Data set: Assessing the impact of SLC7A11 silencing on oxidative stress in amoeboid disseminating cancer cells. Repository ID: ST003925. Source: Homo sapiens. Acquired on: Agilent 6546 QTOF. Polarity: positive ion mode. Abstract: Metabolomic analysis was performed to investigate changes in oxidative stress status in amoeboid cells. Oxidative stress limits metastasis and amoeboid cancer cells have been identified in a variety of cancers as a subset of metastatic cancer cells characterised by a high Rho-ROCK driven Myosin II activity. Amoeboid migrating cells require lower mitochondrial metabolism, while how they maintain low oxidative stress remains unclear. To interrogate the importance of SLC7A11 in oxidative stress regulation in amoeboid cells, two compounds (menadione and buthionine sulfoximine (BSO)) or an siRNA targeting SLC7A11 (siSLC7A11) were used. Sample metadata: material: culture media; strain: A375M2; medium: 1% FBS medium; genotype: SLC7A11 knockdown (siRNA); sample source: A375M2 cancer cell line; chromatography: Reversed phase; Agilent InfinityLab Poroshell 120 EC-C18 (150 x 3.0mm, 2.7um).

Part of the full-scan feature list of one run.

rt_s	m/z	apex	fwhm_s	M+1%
383	171.111	7.3e4	11	12
386	169.096	1.6e5	27	-
386	316.086	8.1e4	36	-
387	565.218	1.0e5	29	29
395	294.142	9.7e4	30	-
396	486.031	1.1e5	31	17
398	294.104	2.6e6	32	14
399	310.072	5.7e4	38	12
400	314.205	1.1e5	9	20
401	209.091	2.8e6	25	12
401	255.096	1.6e6	27	13
401	272.122	1.3e6	25	13
401	130.049	8.6e5	26	6
401	126.054	7.5e5	25	7
401	226.117	7.5e5	22	11
401	181.096	4.8e5	24	12
401	156.064	4.0e5	25	9
402	110.059	1.4e5	25	-
402	227.101	1.1e5	24	-
402	581.184	1.1e5	19	27
402	143.080	8.6e4	23	9
402	757.146	6.6e4	18	28
402	128.070	6.6e4	22	9
403	152.069	9.3e5	5	9
403	134.059	4.1e5	5	10
403	185.091	2.7e5	10	10
403	170.080	2.3e5	5	11
403	124.075	1.7e5	5	10
403	106.064	5.0e4	5	-
406	281.123	3.6e6	11	14
406	235.117	2.4e6	12	13
406	109.062	2.6e5	12	-
406	110.070	2.3e5	12	7
406	156.075	1.3e5	11	8
406	162.065	9.0e4	11	11
408	237.132	7.8e4	9	15
409	300.165	7.3e6	6	15
409	195.111	9.0e5	7	11
409	241.116	1.9e5	7	14
409	130.096	1.4e5	6	6
409	322.146	1.1e5	5	16
409	283.136	8.0e4	7	16
409	599.321	5.2e4	4	-
412	303.104	3.6e5	10	15
413	211.106	2.0e5	8	12
413	257.111	8.7e4	9	18
413	346.010	8.1e4	8	11
413	301.142	7.3e4	8	17
413	432.235	5.6e4	6	21
414	132.101	1.6e5	10	8
414	279.093	1.4e5	5	15
415	323.130	1.6e5	7	17
415	328.098	6.6e4	7	15
416	136.075	6.2e5	5	9
416	123.043	3.7e5	5	9
416	165.053	1.4e5	5	13
416	182.080	1.0e5	5	10
416	147.043	7.0e4	5	12
416	238.117	6.1e4	6	17
416	284.122	5.6e4	6	18
417	388.058	3.2e5	6	15
417	119.048	1.9e5	5	-
418	366.076	7.2e5	6	15
418	245.057	1.3e5	7	14
418	199.052	7.4e4	6	-
418	247.072	5.0e4	6	11
419	169.096	1.0e5	6	-
421	294.104	2.4e6	10	14
421	209.090	2.2e6	7	12
421	255.096	1.2e6	7	13
421	272.122	9.0e5	7	13
421	130.049	6.6e5	7	6
421	126.054	6.3e5	8	7
421	226.117	4.9e5	7	11
421	156.064	3.1e5	7	9
421	110.059	1.1e5	8	8
421	565.218	8.3e4	7	30
421	143.080	5.9e4	28	9
422	198.086	6.3e5	4	9
422	138.065	2.2e5	5	10
422	581.183	8.4e4	5	28
422	180.075	6.4e4	5	10
422	486.031	6.3e4	7	15
422	304.148	5.3e4	6	17
423	316.085	8.4e4	7	17
423	314.180	8.2e4	8	18
423	326.130	5.2e4	7	15
424	552.139	8.1e4	6	29
425	289.075	6.8e4	5	-
426	281.122	3.0e6	6	15
426	235.117	2.2e6	7	14
426	211.106	2.8e5	8	13
426	303.104	2.5e5	6	15
426	109.062	2.4e5	7	-
426	110.070	2.2e5	6	7
426	257.111	1.0e5	8	14
426	156.075	1.0e5	10	9
426	162.065	7.9e4	7	13
426	193.095	6.2e4	8	13
427	317.119	8.4e4	6	14
